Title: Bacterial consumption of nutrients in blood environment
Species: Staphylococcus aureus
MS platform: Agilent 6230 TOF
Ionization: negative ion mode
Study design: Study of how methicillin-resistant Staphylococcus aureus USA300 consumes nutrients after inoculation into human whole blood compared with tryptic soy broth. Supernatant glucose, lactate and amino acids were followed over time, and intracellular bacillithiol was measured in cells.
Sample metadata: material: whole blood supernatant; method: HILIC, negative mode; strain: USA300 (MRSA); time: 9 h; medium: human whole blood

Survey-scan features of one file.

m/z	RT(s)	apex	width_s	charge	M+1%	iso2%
352.914	1254	8.0e3	33	-	-	-
284.944	1254	6.9e3	9	-	-	-
524.830	1254	6.4e3	6	-	-	-
322.921	1255	6.7e3	16	-	-	-
338.904	1255	6.0e3	7	-	-	-
444.888	1256	8.2e3	47	-	-	-
294.947	1256	7.0e3	15	-	-	-
175.968	1256	6.5e3	6	-	-	-
262.930	1257	1.0e4	23	-	-	-
294.894	1257	7.3e3	10	-	-	-
424.882	1257	5.9e3	6	-	-	-
209.969	1258	1.8e4	17	-	-	-
362.887	1259	1.6e4	14	-	-	-
396.906	1259	7.4e3	12	-	-	-
196.945	1260	1.1e4	12	-	-	-
276.924	1260	8.3e3	102	-	-	-
444.883	1260	6.4e3	10	-	-	-
90.136	1261	1.5e4	10	-	-	-
440.880	1261	8.1e3	8	-	-	-
468.869	1261	6.4e3	25	-	-	-
454.864	1261	6.2e3	4	1	44	-
217.018	1261	5.8e3	34	-	-	-
234.918	1262	9.3e3	291	-	-	-
1037.994	1262	8.1e3	7	-	-	-
346.908	1263	1.3e4	64	-	-	-
205.961	1263	8.1e3	31	-	-	-
175.963	1263	7.9e3	39	-	-	-
422.859	1263	6.9e3	59	-	-	-
436.877	1264	7.6e3	35	-	-	-
456.870	1264	6.8e3	12	-	-	-
582.846	1265	7.3e3	29	-	-	-
486.868	1265	7.1e3	13	-	-	-
528.840	1265	5.9e3	14	-	-	-
398.904	1266	8.6e3	338	-	-	-
476.855	1266	6.0e3	31	-	-	-
212.958	1267	1.5e4	50	-	-	-
90.130	1267	1.5e4	13	-	-	-
331.920	1267	9.0e3	351	-	-	-
354.918	1267	7.3e3	13	-	-	-
466.869	1267	6.9e3	32	-	-	-
